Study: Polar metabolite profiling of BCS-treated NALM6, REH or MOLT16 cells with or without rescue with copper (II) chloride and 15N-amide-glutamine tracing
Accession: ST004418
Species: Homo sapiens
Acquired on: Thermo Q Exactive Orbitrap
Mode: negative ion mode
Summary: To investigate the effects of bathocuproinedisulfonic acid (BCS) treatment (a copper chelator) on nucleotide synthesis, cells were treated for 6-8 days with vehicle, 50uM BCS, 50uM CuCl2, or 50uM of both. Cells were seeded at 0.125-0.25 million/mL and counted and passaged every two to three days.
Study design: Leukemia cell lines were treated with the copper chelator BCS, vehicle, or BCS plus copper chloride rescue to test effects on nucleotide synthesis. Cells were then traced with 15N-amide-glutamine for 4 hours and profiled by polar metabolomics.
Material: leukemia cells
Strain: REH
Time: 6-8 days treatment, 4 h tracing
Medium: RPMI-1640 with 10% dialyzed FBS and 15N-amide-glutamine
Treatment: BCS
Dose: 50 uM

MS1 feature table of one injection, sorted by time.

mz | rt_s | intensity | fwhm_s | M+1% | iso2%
214.996 | 399 | 4.8e5 | 7 | - | -
105.021 | 399 | 4.4e5 | 6 | - | -
137.037 | 399 | 4.2e5 | 9 | - | -
212.019 | 399 | 4.1e5 | 16 | - | -
306.962 | 399 | 3.7e5 | 6 | - | -
215.988 | 399 | 3.7e5 | 9 | - | -
201.022 | 399 | 3.7e5 | 16 | - | -
207.983 | 399 | 3.6e5 | 9 | - | -
74.025 | 399 | 3.5e5 | 12 | - | -
258.025 | 399 | 3.3e5 | 6 | - | -
155.978 | 399 | 2.9e5 | 6 | - | -
112.006 | 399 | 2.9e5 | 6 | - | -
247.978 | 399 | 2.3e5 | 8 | - | -
394.756 | 400 | 1.6e6 | 13 | - | -
381.990 | 400 | 2.0e5 | 13 | - | -
124.988 | 400 | 5.5e5 | 10 | - | -
305.979 | 400 | 3.3e5 | 9 | - | -
123.017 | 400 | 3.2e5 | 13 | - | -
369.002 | 400 | 2.8e5 | 8 | - | -
228.997 | 400 | 2.8e5 | 8 | - | -
259.964 | 400 | 2.5e5 | 6 | - | -
259.966 | 400 | 2.2e5 | 13 | - | -
106.042 | 402 | 7.6e5 | 6 | - | -
188.985 | 403 | 3.9e5 | 7 | - | -
262.984 | 403 | 3.7e5 | 13 | - | -
168.014 | 403 | 3.4e5 | 12 | - | -
78.906 | 403 | 2.3e5 | 6 | - | -
242.177 | 403 | 2.1e5 | 4 | - | -
277.996 | 404 | 9.5e5 | 5 | - | -
394.916 | 404 | 7.2e5 | 4 | - | -
307.004 | 404 | 7.0e5 | 9 | - | -
378.970 | 404 | 3.1e5 | 8 | - | -
243.991 | 404 | 2.4e5 | 3 | - | -
399.959 | 404 | 1.9e5 | 12 | - | -
123.988 | 404 | 5.6e5 | 12 | - | -
198.003 | 404 | 3.9e5 | 13 | - | -
200.014 | 404 | 3.8e5 | 12 | - | -
152.986 | 404 | 3.6e5 | 6 | - | -
206.991 | 404 | 2.9e5 | 12 | - | -
189.980 | 404 | 2.4e5 | 7 | - | -
